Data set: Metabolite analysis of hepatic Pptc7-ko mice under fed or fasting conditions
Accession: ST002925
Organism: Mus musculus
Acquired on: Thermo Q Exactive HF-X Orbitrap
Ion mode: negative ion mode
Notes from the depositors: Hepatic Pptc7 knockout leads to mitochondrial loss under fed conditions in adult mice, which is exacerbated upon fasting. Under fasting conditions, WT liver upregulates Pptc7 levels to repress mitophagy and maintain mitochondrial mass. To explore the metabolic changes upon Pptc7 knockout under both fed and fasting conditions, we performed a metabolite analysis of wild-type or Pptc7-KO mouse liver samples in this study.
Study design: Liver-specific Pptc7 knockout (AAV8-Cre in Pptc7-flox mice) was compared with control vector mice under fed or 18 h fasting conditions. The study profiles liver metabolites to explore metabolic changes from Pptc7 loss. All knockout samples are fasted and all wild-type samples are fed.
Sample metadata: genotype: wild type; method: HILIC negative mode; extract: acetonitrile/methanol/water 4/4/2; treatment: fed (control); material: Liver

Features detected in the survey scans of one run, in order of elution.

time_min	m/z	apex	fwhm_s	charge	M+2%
9.65	292.9457	1.2e6	37	-	-
9.65	111.0077	1.1e6	8	1	-
9.65	140.9855	6.9e5	3	-	-
9.66	143.9904	2.7e6	25	-	-
9.66	166.0171	1.5e6	5	-	-
9.66	79.9563	1.4e6	5	-	-
9.66	124.0064	1.1e6	5	-	-
9.66	116.9275	9.4e5	11	-	-
9.66	167.0124	9.1e5	4	-	-
9.66	286.0599	7.6e5	6	-	-
9.66	152.0015	4.8e5	4	-	-
9.68	408.0903	2.0e6	4	1	7
9.69	453.1119	6.2e5	4	-	-
9.69	302.0880	6.2e5	5	-	-
9.69	141.0461	5.1e5	16	-	-
9.71	348.0868	1.6e6	5	1	-
9.71	79.9563	1.3e6	2	-	-
9.71	495.1190	9.5e5	5	1	-
9.76	208.9853	3.5e6	26	-	-
9.76	79.9563	1.9e6	2	-	-
9.76	84.9501	1.4e6	13	-	-
9.76	111.0077	1.3e6	7	-	-
9.76	166.0171	1.3e6	2	-	-
9.76	112.9866	1.1e6	3	-	-
9.76	111.9461	8.5e5	5	-	-
9.76	552.6885	5.9e5	3	2	-
9.77	173.0083	4.2e6	25	1	-
9.77	290.9448	1.8e6	9	-	-
9.77	210.9823	1.0e6	26	-	-
9.77	270.1015	5.5e5	35	-	-
9.78	99.0077	1.7e6	5	-	-
9.78	112.9870	1.2e6	5	-	-
9.78	220.0070	1.1e6	5	-	-
9.78	196.0585	8.8e5	5	-	-
9.78	132.0656	5.0e5	5	-	-
9.79	151.0173	1.9e6	4	-	-
9.79	129.0183	1.9e6	18	-	-
9.79	253.0310	1.2e6	26	-	-
9.79	131.0452	5.1e5	5	-	-
9.80	207.0505	1.9e6	6	-	-
9.80	537.6649	6.8e5	4	2	-
9.81	514.6727	3.9e6	3	2	-
9.81	525.6647	1.6e6	3	2	-
9.81	216.8297	5.0e5	12	-	-
9.82	513.6650	3.3e6	3	2	-
9.82	524.6569	8.9e5	3	2	-
9.82	221.7999	6.4e5	11	-	-
9.83	501.6651	3.4e6	3	2	-
9.83	114.9353	3.4e6	25	-	-
9.83	258.9857	6.5e5	6	-	-
9.84	116.9334	1.5e6	11	-	-
9.84	88.0393	1.3e6	6	-	-
9.84	512.6563	8.1e5	4	2	-
9.84	174.0163	6.4e5	7	-	-
9.84	140.9858	5.8e5	6	-	-
9.84	190.0350	5.2e5	68	-	-
9.85	500.6573	2.9e6	3	2	-
9.85	214.8322	1.1e6	13	-	-
9.85	212.8342	1.0e6	12	-	-
9.85	99.0077	1.0e6	4	-	-
9.85	223.7978	6.9e5	13	-	-
9.86	487.6495	9.7e5	4	2	-
9.87	139.0504	5.2e5	5	-	-
9.87	174.8780	4.8e5	4	-	-
9.88	174.9800	2.1e6	6	-	-
9.88	116.9334	1.4e6	13	-	-
9.88	88.0110	6.2e5	7	-	-
9.88	175.8754	5.2e5	3	-	-
9.89	351.0566	2.7e6	6	1	-
9.89	175.0660	2.7e6	7	1	-
9.89	113.0234	1.7e6	10	-	-
9.89	253.0019	1.7e6	6	-	-
9.89	79.9563	1.7e6	2	-	-
9.89	260.0022	1.4e6	7	-	-
9.89	124.0064	1.3e6	4	-	-
9.89	166.0175	9.0e5	3	-	-
9.89	486.6411	8.5e5	3	2	-
9.89	257.0276	8.1e5	6	-	-
9.89	274.9498	7.3e5	7	-	-
9.89	145.0610	5.8e5	4	-	-
9.89	330.9793	5.6e5	5	-	-
9.89	175.7137	5.4e5	6	-	-
9.90	166.0284	4.6e6	4	-	-
9.90	492.6417	1.9e6	3	2	-
9.90	259.1297	1.0e6	4	-	-
9.90	174.4565	6.5e5	6	-	-
9.90	175.5944	6.4e5	6	-	-
9.91	151.0173	6.6e5	4	-	-
9.92	485.6337	1.6e6	4	2	-
9.92	371.0828	6.4e5	7	-	-
9.93	129.0183	1.1e6	3	-	-
9.93	140.9855	5.0e5	2	-	-
9.94	234.9211	6.4e5	13	-	-
9.95	267.1083	1.3e6	5	1	-
9.95	210.9310	1.2e6	10	-	-
9.95	167.9309	9.9e5	8	-	-
9.95	305.0447	7.5e5	8	1	-
9.96	158.9382	2.8e6	11	1	4
9.96	132.8669	1.7e6	7	-	-
9.96	134.8641	1.0e6	18	-	-
9.96	136.9902	9.5e5	115	-	-
9.96	237.9499	8.4e5	9	-	-
9.96	327.0459	5.9e5	4	-	-
9.96	435.0660	4.9e5	3	-	-
9.97	413.0911	4.9e5	6	-	-
9.98	84.9501	2.1e6	10	-	-
9.98	230.9964	1.4e6	5	1	-
9.98	136.8907	1.3e6	5	-	-
9.98	129.0183	1.2e6	3	1	-
9.98	161.9127	8.9e5	6	-	-
9.98	134.8937	4.1e6	6	-	-
9.98	784.1503	2.9e6	4	1	10
9.98	391.5711	1.1e6	4	2	-
9.98	236.9527	1.1e6	9	1	-
9.98	195.9051	8.2e5	7	1	-
9.98	177.0397	7.4e5	15	-	-
9.98	806.1323	5.5e5	4	1	-
9.98	135.8938	4.9e5	5	-	-
9.99	272.8831	1.7e6	6	-	-
9.99	314.9299	1.4e6	9	-	-
9.99	608.0779	8.9e5	4	1	-
9.99	362.1025	6.6e5	4	1	-
9.99	187.1081	6.3e5	6	-	-
9.99	216.9807	5.1e5	3	-	-
9.99	295.9201	5.0e5	8	-	-
10.00	181.0281	8.2e5	3	-	-
10.01	391.9081	2.2e6	9	1	16
10.01	173.9567	1.9e6	45	-	-
10.01	96.9751	9.4e5	26	-	-
10.01	233.9237	9.0e5	13	-	-
10.01	315.9269	8.9e5	9	-	-
10.01	242.0513	8.8e5	10	-	-
10.01	140.9072	5.2e5	7	-	-
10.01	144.0657	4.8e5	5	-	-
10.02	232.9787	3.4e6	46	-	-
10.02	208.9340	3.0e6	11	-	-
10.02	154.9465	2.5e6	35	-	-
10.02	310.9018	2.1e6	10	1	-
10.02	292.8913	1.7e6	10	-	-
10.02	174.9539	1.5e6	32	-	-
10.02	286.9117	1.2e6	10	-	-
10.02	370.8684	1.2e6	9	1	18
10.02	458.6102	8.8e5	3	2	-
10.02	336.8985	7.3e5	14	-	-
10.02	469.8853	5.6e5	5	-	-
10.02	157.0049	5.1e5	37	-	-
10.03	208.9845	1.7e6	3	-	-
10.04	241.0115	2.7e6	3	1	-
10.04	151.0117	1.1e6	4	-	-
10.05	297.9723	2.7e6	6	-	-
10.05	375.9496	2.5e6	3	1	15
10.05	303.0324	1.1e6	4	-	-
10.05	491.0945	1.0e6	3	1	-
10.05	453.9272	8.0e5	3	-	-
10.05	135.9441	7.3e5	6	-	-
10.05	378.0973	5.6e5	4	-	-
10.05	132.0655	4.8e5	6	-	-
10.06	124.0945	3.2e6	2	-	-
10.06	193.0347	1.4e6	7	-	-
10.08	320.0654	6.7e5	6	-	-
10.08	430.0955	5.3e5	3	-	-
10.09	305.0810	4.0e6	4	1	4
10.09	165.0396	3.8e6	11	-	-
10.09	111.9461	1.4e6	3	-	-
10.09	181.0281	1.0e6	3	-	-
10.09	286.9777	9.9e5	6	-	-
10.09	281.9963	8.1e5	9	-	-
10.10	401.1296	3.0e6	4	1	-
10.10	377.0853	1.1e6	4	-	-
10.10	272.9996	8.2e5	7	-	-
10.10	250.0191	7.2e5	4	-	-
10.10	196.0279	5.4e5	4	-	-
10.10	253.0563	5.3e5	9	-	-
10.11	123.6682	2.8e6	4	-	-
10.11	124.3443	2.3e6	4	-	-
10.11	591.1387	8.6e5	4	-	-
10.11	249.2750	7.2e5	4	-	-
10.11	126.0929	6.1e5	6	-	-
10.11	248.7660	6.1e5	6	-	-
10.12	124.3463	2.7e6	4	-	-
10.12	999.1092	1.1e6	5	-	-
10.12	123.3703	9.0e5	4	-	-
10.12	80.9641	8.6e5	10	-	-
10.12	124.6478	8.6e5	5	-	-
10.12	122.9958	6.0e5	6	-	-
10.12	346.9900	5.8e5	4	-	-
10.13	749.0808	4.4e6	4	1	27
10.13	150.0220	3.9e6	6	-	-
10.13	874.0956	3.4e6	4	1	34
10.13	81.9521	2.7e6	6	-	-
10.13	521.0332	1.4e6	4	-	-
10.13	124.4176	1.3e6	5	-	-
10.13	123.5951	1.2e6	7	-	-
10.13	374.0364	9.6e5	4	-	-
10.13	187.0024	8.5e5	7	-	-
10.13	223.9322	7.9e5	4	-	-
10.13	128.0065	7.5e5	5	-	-
10.13	124.7167	6.3e5	6	-	-
10.13	123.3026	6.1e5	6	-	-
10.13	811.5882	5.7e5	2	-	-
10.13	465.0815	5.6e5	3	-	-
10.14	452.1376	1.7e6	4	1	-
10.14	106.9798	1.6e6	7	-	-
10.14	433.1133	1.1e6	3	-	-
10.14	360.0870	5.1e5	5	-	-
10.16	124.0979	2.8e6	4	-	-
10.16	330.1305	1.9e6	5	-	-
10.16	119.9750	1.6e6	7	-	-
10.16	661.1045	9.3e5	2	-	-
10.17	411.0748	3.5e6	3	1	-
10.17	448.0122	3.1e6	3	1	-
10.17	314.0994	1.2e6	3	-	-
10.17	340.0674	1.0e6	3	-	-
10.17	308.0984	8.6e5	5	-	-
10.17	347.6663	8.0e5	2	-	-
10.18	635.1547	3.1e6	2	1	-
10.18	158.9382	2.5e6	11	-	-
10.18	136.8907	2.4e6	5	-	-
10.18	114.0549	2.1e6	8	-	-
10.18	305.0449	1.7e6	5	1	-
10.18	433.0565	1.6e6	6	1	-
10.18	191.0191	1.6e6	6	-	-
10.18	161.9128	1.6e6	5	-	-
10.18	264.0404	7.1e5	4	-	-
10.18	137.9856	5.9e5	5	-	-
10.18	508.1282	5.2e5	6	-	-
10.19	116.0706	2.5e6	13	1	-
10.19	131.0340	2.4e6	6	1	-
10.19	128.0343	2.2e6	34	-	-
10.19	133.0133	1.7e6	6	-	-
10.19	103.0026	1.2e6	10	-	-
10.19	125.8992	9.1e5	23	-	-
10.19	135.8938	8.0e5	5	-	-
10.19	365.0184	5.5e5	3	-	-
10.20	364.0818	6.7e5	3	-	-
10.21	573.1266	2.8e6	4	1	9
10.21	368.0630	2.1e6	5	1	-
10.21	194.9962	1.7e6	3	-	-
10.21	594.0621	1.4e6	4	-	-
10.21	120.0373	8.3e5	112	-	-
10.21	365.1347	7.7e5	5	1	-
10.21	117.9277	6.9e5	10	-	-
10.21	286.3788	4.9e5	4	-	-
10.22	241.0115	1.7e6	3	1	-
10.22	114.0550	1.6e6	6	-	-
10.22	285.7470	1.4e6	5	-	-
10.22	595.1096	9.1e5	4	-	-
10.22	286.3692	8.8e5	2	-	-
10.23	202.0714	1.2e6	3	-	-
10.23	378.1040	9.2e5	4	1	-
10.23	538.0032	8.5e5	3	-	-
10.23	577.6885	7.3e5	3	2	-
10.24	337.0775	1.7e6	5	1	-
10.24	459.5998	1.4e6	3	2	-
10.24	414.1072	9.9e5	3	1	-
10.24	135.9700	9.8e5	31	-	-
10.24	135.9441	7.2e5	9	-	-
10.24	558.0643	6.7e5	5	-	-
10.24	226.9959	6.0e5	23	-	-
10.25	320.0733	1.8e6	5	1	-
10.25	91.0291	1.1e6	10	-	-
10.26	114.9352	1.9e6	24	-	-
10.26	208.9844	1.6e6	5	-	-
10.26	142.9976	6.9e5	11	-	-
10.26	143.9905	5.9e5	23	-	-
10.27	424.5789	1.3e6	3	2	-
10.27	375.9497	9.8e5	8	1	19
10.27	167.9309	8.0e5	4	-	-
10.27	288.9087	6.9e5	21	-	-
10.27	223.0195	5.8e5	10	-	-
10.27	127.0002	4.9e5	30	-	-
10.27	453.9272	4.8e5	6	-	-
10.28	254.0151	3.4e6	21	1	-
10.28	140.9076	6.5e5	7	-	-
10.28	370.0688	6.0e5	5	-	-
10.29	154.8759	6.4e5	7	-	-
10.29	141.1229	4.8e5	6	-	-
10.30	193.0347	3.9e6	9	1	-
10.30	168.9804	1.1e6	3	-	-
10.30	356.0590	9.9e5	4	-	-
10.31	217.9794	1.1e6	5	-	-
10.31	306.0763	9.1e5	6	1	-
10.31	287.1248	6.8e5	3	-	-
10.32	331.5549	2.0e6	3	2	-
10.32	245.1139	1.3e6	5	1	-
10.32	99.0441	1.0e6	5	-	-
10.32	173.0923	9.9e5	5	-	-
10.32	305.0447	5.1e5	4	-	-
10.33	376.1359	4.7e6	5	1	-
10.33	159.0290	3.8e6	4	1	-
10.33	267.0720	2.8e6	4	1	-
10.33	272.8831	2.2e6	22	-	-
10.33	686.0996	2.2e6	4	1	-
10.33	265.0828	1.5e6	4	1	-
10.33	136.9902	1.1e6	17	-	-
10.33	91.0291	1.0e6	19	-	-
10.33	200.0533	7.9e5	5	-	-
10.33	347.0746	6.5e5	4	-	-
10.33	127.0503	6.0e5	5	-	-
10.33	256.9191	5.0e5	5	-	-
10.33	136.0064	2.9e6	5	1	5
10.33	74.0237	2.0e6	6	-	-
10.33	325.0775	1.0e6	5	-	-
10.33	239.9614	6.1e5	5	-	-
10.33	154.0171	5.9e5	5	-	-
10.33	273.8830	5.2e5	10	-	-
10.34	417.5711	4.4e6	4	2	-
10.34	236.9527	1.9e6	23	-	-
10.34	292.0161	1.0e6	5	-	-
10.34	168.9627	5.3e5	5	-	-
10.36	280.0284	8.9e5	9	-	-
10.37	251.0155	7.6e5	13	-	-
10.37	373.8973	7.1e5	8	-	-
10.38	184.0276	3.7e6	5	1	4
10.38	102.0550	3.2e6	5	1	-
10.38	262.0054	2.4e6	5	-	-
10.38	167.9309	1.0e6	8	-	-
10.38	295.9201	8.3e5	20	-	-
10.38	246.0293	8.0e5	5	-	-
10.38	142.9976	7.9e5	3	-	-
10.38	331.0203	7.5e5	3	2	-
10.38	469.8852	7.2e5	13	-	-
10.38	199.0694	7.0e5	4	-	-
10.38	392.9075	7.0e5	14	-	-
10.38	248.9730	5.1e5	30	-	-
10.38	393.9040	4.9e5	19	-	-
10.38	130.9563	4.8e5	30	-	-
10.39	89.0363	7.1e5	5	-	-
10.39	159.0654	5.7e5	5	-	-
10.41	391.9081	3.8e6	14	-	-
10.41	413.0805	1.3e6	5	1	9
10.41	351.0567	1.3e6	5	-	-
10.41	288.1087	7.9e5	5	-	-
10.42	116.0244	1.2e6	7	-	-
10.42	426.0124	5.3e5	4	-	-
10.44	315.9268	1.4e6	21	-	-
10.45	347.1028	2.3e6	5	1	-
10.45	116.0707	2.1e6	20	-	-
10.45	114.0550	1.6e6	17	-	-
10.45	410.5633	7.2e5	3	2	-
10.46	342.0738	9.2e5	5	1	-
10.46	116.0343	7.9e5	6	-	-
10.46	267.0720	6.3e5	6	-	-
10.47	134.8937	2.4e6	7	-	-
10.47	270.0651	5.8e5	5	-	-
10.48	154.9649	1.5e6	3	-	-
10.48	212.0647	1.4e6	5	1	-
10.48	136.9902	1.1e6	4	-	-
10.48	304.0272	1.0e6	4	-	-
10.48	283.1134	5.9e5	3	-	-
10.49	404.1043	4.1e6	11	1	3
10.49	124.0009	5.0e5	17	-	-
10.50	336.8984	1.5e6	28	-	-
10.50	152.9854	1.5e6	5	-	-
10.50	112.0506	1.2e6	11	-	-
10.50	295.0966	1.1e6	4	1	-
10.50	136.0322	6.2e5	6	-	-
10.51	310.9019	3.2e6	10	-	-
10.51	207.0140	2.7e6	4	1	-
10.51	292.8913	2.6e6	10	-	-
10.51	314.9301	2.2e6	20	-	-
10.51	370.8684	2.1e6	10	1	19
10.51	292.9457	1.8e6	10	-	-
10.51	286.9117	1.7e6	21	-	-
10.51	233.9238	1.4e6	10	1	-
10.51	96.9751	1.4e6	29	-	-
10.51	237.9499	1.4e6	24	-	-
10.51	165.0185	1.1e6	3	-	-
10.51	234.9211	9.0e5	21	-	-
10.51	245.0775	7.4e5	4	-	-
10.51	228.9965	6.3e5	5	-	-
10.51	363.0978	6.1e5	4	1	-
10.51	293.8907	5.3e5	10	-	-
10.51	312.8985	5.1e5	10	-	-
10.51	263.0705	4.9e5	5	-	-
10.52	208.9340	4.3e6	23	-	-
10.52	210.9310	1.9e6	23	-	-
10.52	311.9013	7.3e5	10	-	-
10.52	378.0975	7.0e5	5	1	-
10.52	430.8352	6.1e5	5	1	-
10.52	209.9336	4.8e5	22	-	-
10.53	188.2204	5.5e5	4	-	-
10.54	117.0991	1.7e6	2	-	-
10.54	216.9439	8.5e5	3	-	-
10.54	117.1019	8.3e5	6	-	-
10.55	116.9946	1.6e6	6	3	-
10.55	199.0217	8.7e5	6	-	-
10.55	201.9962	7.3e5	6	-	-
10.55	278.0127	6.0e5	4	-	-
10.55	273.0338	6.0e5	4	-	-
10.55	302.0991	5.6e5	4	-	-
10.56	144.0656	4.1e6	4	1	-
10.56	170.0452	1.7e6	4	1	-
10.56	102.0550	1.6e6	6	-	-
10.56	287.9815	7.3e5	4	-	-
10.58	171.0767	1.3e6	5	-	-
10.58	414.5460	9.6e5	4	2	-
10.58	275.1134	5.0e5	5	-	-
10.59	169.0069	1.1e6	5	-	-
10.59	518.0998	1.0e6	3	2	-
